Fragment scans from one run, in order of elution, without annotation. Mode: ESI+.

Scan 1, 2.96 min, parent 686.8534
|Peak m/z|rel. int.|
|-----|-----|
|228.1567|19|
|286.1383|100|
|287.1414|18|
|343.1620|19|
|344.1648|24|
|346.6927|18|
|366.7128|18|
|438.7292|17|
|515.2285|18|
|521.6284|17|
|523.3823|19|
|528.2611|21|
|536.3083|20|
|544.2996|19|
|557.2946|17|
|585.2725|20|
|685.3064|21|
|686.8546|25|

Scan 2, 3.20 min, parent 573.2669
|Peak m/z|rel. int.|
|-----|-----|
|122.1102|15|
|171.1155|15|
|175.1087|16|
|185.0932|16|
|187.2386|16|
|216.0934|16|
|242.1033|16|
|247.1105|100|
|248.1146|29|
|337.6797|16|
|357.2611|15|
|398.2117|18|
|404.1348|16|
|458.6525|18|
|482.2611|20|
|503.2776|21|
|525.3116|16|
|554.1682|16|

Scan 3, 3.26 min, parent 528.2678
|Peak m/z|rel. int.|
|-----|-----|
|84.0380|8|
|86.0924|16|
|120.0802|14|
|136.0715|8|
|141.0967|8|
|173.1126|8|
|185.1068|12|
|195.1129|9|
|197.1396|9|
|198.0877|10|
|201.1264|13|
|217.1181|100|
|219.1314|13|
|229.1586|8|
|231.0804|8|
|231.1296|8|
|303.0793|9|
|322.0730|8|

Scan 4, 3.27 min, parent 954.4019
|Peak m/z|rel. int.|
|-----|-----|
|49.9961|14|
|168.0551|13|
|229.1544|14|
|325.1555|14|
|418.1735|14|
|430.1854|13|
|472.1651|15|
|490.2354|16|
|508.2424|100|
|509.2471|54|
|573.2377|14|
|594.2800|13|
|658.6404|15|
|702.2898|28|
|703.2984|16|
|826.2144|13|
|936.3885|15|
|954.4099|55|

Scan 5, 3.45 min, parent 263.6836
|Peak m/z|rel. int.|
|-----|-----|
|81.0668|13|
|84.0766|38|
|102.0879|30|
|110.0705|25|
|123.1124|17|
|128.1225|11|
|140.1398|13|
|143.0921|23|
|144.0830|12|
|145.0453|27|
|146.0511|14|
|156.1043|14|
|164.0973|11|
|184.0941|12|
|185.0934|15|
|202.1088|100|
|217.0561|14|
|227.1400|12|

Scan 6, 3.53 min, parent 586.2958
|Peak m/z|rel. int.|
|-----|-----|
|110.0704|25|
|133.0595|33|
|184.0427|22|
|226.1163|28|
|227.1757|37|
|228.1325|23|
|229.1560|77|
|244.0938|75|
|313.1162|65|
|314.1171|33|
|331.1253|100|
|338.0489|24|
|365.1914|33|
|398.1995|32|
|426.1999|85|
|427.2026|33|
|450.2074|31|
|470.1977|23|

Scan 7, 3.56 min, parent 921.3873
|Peak m/z|rel. int.|
|-----|-----|
|152.0477|57|
|153.0642|72|
|304.1462|60|
|324.1669|53|
|367.2341|53|
|430.2430|57|
|505.1525|56|
|595.2969|82|
|649.3427|57|
|742.3691|61|
|773.1673|60|
|843.2832|66|
|876.7137|55|
|883.5294|93|
|885.6594|77|
|918.3566|65|
|919.4472|55|
|921.3905|100|

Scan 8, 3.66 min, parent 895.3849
|Peak m/z|rel. int.|
|-----|-----|
|132.0973|17|
|217.1161|24|
|334.1351|19|
|360.1302|17|
|415.1346|19|
|534.2006|23|
|548.2408|18|
|562.1987|21|
|580.2031|49|
|594.2271|17|
|634.2578|17|
|651.2824|28|
|661.2709|16|
|670.3032|16|
|671.3278|19|
|679.2738|100|
|736.5508|16|
|895.3867|37|

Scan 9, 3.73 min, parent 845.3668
|Peak m/z|rel. int.|
|-----|-----|
|166.0883|21|
|213.0852|45|
|230.1104|27|
|266.1127|17|
|313.1495|21|
|341.1464|100|
|342.1458|28|
|423.1827|31|
|442.1904|27|
|470.1891|77|
|471.1948|46|
|551.2487|40|
|617.2524|18|
|618.2475|30|
|635.2681|90|
|636.2726|52|
|637.2706|25|
|680.2925|23|

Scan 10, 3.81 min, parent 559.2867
|Peak m/z|rel. int.|
|-----|-----|
|85.0460|9|
|120.0800|17|
|159.0780|10|
|169.1366|9|
|205.0939|17|
|207.8770|10|
|213.0847|16|
|213.1118|9|
|229.1164|9|
|302.1485|100|
|303.1552|27|
|323.6697|10|
|326.1656|11|
|355.2053|15|
|397.9488|11|
|429.1881|9|
|454.2063|9|
|525.2845|11|

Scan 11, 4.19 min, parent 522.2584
|Peak m/z|rel. int.|
|-----|-----|
|86.0904|35|
|114.0857|23|
|129.1030|21|
|189.0873|21|
|204.0597|25|
|227.1051|52|
|250.1176|35|
|298.1746|23|
|300.1068|23|
|302.1496|100|
|303.1575|22|
|304.1151|39|
|310.2081|21|
|326.1747|47|
|383.1663|22|
|389.2056|27|
|399.4647|21|
|421.1867|30|

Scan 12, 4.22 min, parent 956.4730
|Peak m/z|rel. int.|
|-----|-----|
|215.1420|24|
|221.0869|18|
|227.1065|16|
|229.1584|26|
|274.0910|22|
|289.1040|19|
|298.1711|20|
|302.1499|68|
|326.1710|90|
|401.2098|17|
|556.2628|31|
|627.3193|40|
|628.3151|25|
|637.3304|19|
|655.3306|100|
|656.3312|40|
|902.9644|24|
|956.4854|21|

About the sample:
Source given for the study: Homo sapiens
Instrument: maXis
Study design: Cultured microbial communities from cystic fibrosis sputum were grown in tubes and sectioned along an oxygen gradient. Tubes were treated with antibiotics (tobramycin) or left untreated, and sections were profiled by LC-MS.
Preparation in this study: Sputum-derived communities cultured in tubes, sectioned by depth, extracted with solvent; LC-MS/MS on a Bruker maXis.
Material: sputum culture section
Treatment: tobramycin
Project: 3D WinCF Tubes
